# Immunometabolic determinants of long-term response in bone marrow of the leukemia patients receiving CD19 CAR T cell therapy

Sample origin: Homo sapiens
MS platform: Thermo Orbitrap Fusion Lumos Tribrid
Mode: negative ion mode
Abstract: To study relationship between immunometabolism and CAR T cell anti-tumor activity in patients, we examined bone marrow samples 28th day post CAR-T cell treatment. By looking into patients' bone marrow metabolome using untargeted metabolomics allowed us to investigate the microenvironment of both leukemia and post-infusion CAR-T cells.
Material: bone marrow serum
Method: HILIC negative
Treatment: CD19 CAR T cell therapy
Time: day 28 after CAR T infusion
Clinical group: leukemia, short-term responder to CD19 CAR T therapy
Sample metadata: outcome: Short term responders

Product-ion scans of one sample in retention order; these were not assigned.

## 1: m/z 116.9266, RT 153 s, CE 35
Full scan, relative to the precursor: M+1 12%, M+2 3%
# m/e, I
99.9253, 100
116.9280, 60

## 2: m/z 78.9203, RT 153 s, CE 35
# m/e, I
78.9184, 100

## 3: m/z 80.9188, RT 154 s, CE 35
# m/e, I
80.9164, 100

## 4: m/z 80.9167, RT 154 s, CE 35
# m/e, I
80.9164, 100

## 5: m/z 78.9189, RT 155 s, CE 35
# m/e, I
78.9184, 100

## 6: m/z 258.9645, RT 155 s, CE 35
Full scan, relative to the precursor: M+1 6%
# m/e, I
80.9164, 100

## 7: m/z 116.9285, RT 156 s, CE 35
# m/e, I
100.9254, 100
59.0134, 17

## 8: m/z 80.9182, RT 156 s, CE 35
# m/e, I
80.9164, 100

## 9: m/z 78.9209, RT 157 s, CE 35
# m/e, I
78.9184, 100

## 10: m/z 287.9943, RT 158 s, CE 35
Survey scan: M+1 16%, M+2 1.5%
# m/e, I
59.0134, 100
143.9514, 3
203.9722, 3

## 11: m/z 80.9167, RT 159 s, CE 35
# m/e, I
80.9164, 100

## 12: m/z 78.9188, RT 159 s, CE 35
# m/e, I
78.9185, 100

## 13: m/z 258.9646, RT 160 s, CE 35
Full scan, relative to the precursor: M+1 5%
# m/e, I
80.9164, 100

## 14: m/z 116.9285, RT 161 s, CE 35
# m/e, I
99.9253, 100
116.9280, 59

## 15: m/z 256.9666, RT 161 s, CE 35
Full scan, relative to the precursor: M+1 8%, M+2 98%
# m/e, I
78.9184, 100

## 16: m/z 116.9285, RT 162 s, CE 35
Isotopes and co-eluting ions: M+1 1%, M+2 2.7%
# m/e, I
100.9254, 100
59.0134, 25
41.0029, 4

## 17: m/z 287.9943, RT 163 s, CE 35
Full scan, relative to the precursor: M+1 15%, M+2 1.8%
# m/e, I
59.0134, 100
203.9723, 3
143.9514, 3

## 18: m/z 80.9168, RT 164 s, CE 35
# m/e, I
80.9164, 100
80.9647, 1

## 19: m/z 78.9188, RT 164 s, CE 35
# m/e, I
78.9184, 100

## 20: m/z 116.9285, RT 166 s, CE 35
# m/e, I
99.9253, 100
116.9280, 60
59.0134, 4

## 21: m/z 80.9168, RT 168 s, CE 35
# m/e, I
80.9164, 100
40.0153, 2

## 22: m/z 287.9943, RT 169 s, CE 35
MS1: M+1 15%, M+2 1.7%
# m/e, I
59.0134, 100
143.9514, 4
203.9722, 3

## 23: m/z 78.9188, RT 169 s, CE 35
# m/e, I
78.9184, 100
50.7287, 3
45.2836, 3
42.1692, 2
40.2612, 2
42.7706, 2
45.3036, 2
42.5070, 2

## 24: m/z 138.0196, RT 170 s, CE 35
# m/e, I
59.0134, 100

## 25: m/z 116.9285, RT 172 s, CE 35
# m/e, I
99.9253, 100
116.9280, 60
59.0134, 5
71.0498, 4

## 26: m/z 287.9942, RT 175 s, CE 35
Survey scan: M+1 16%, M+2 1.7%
# m/e, I
59.0134, 100
60.0168, 12

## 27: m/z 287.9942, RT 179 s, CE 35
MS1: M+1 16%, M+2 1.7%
# m/e, I
59.0134, 100
143.9514, 3

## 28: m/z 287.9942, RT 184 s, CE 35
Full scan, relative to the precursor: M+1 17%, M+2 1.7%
# m/e, I
59.0134, 100
143.9514, 3

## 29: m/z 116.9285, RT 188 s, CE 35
# m/e, I
99.9253, 100
116.9280, 59
71.0498, 10
59.0134, 6

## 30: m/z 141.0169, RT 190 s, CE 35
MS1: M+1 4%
# m/e, I
59.0134, 100

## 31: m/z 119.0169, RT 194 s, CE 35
# m/e, I
59.0134, 100

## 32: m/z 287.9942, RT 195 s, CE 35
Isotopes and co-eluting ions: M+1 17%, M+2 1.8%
# m/e, I
59.0134, 100
143.9514, 3
203.9723, 3

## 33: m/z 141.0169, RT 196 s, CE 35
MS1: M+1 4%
# m/e, I
59.0134, 100

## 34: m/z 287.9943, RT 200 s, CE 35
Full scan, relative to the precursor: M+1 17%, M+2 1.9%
# m/e, I
59.0134, 100
143.9514, 3
203.9723, 3

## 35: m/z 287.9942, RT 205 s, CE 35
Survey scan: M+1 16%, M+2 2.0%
# m/e, I
59.0134, 100
143.9514, 3
203.9723, 3

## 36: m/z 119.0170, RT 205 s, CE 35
# m/e, I
59.0134, 100

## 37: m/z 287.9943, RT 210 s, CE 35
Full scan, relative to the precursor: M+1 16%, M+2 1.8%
# m/e, I
59.0134, 100
143.9514, 3
203.9723, 3

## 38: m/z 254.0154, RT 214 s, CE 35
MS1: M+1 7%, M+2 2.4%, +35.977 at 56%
# m/e, I
61.9879, 100

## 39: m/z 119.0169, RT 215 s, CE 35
# m/e, I
59.0134, 100

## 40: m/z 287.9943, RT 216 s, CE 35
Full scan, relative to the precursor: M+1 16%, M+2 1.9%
# m/e, I
59.0134, 100
143.9514, 3
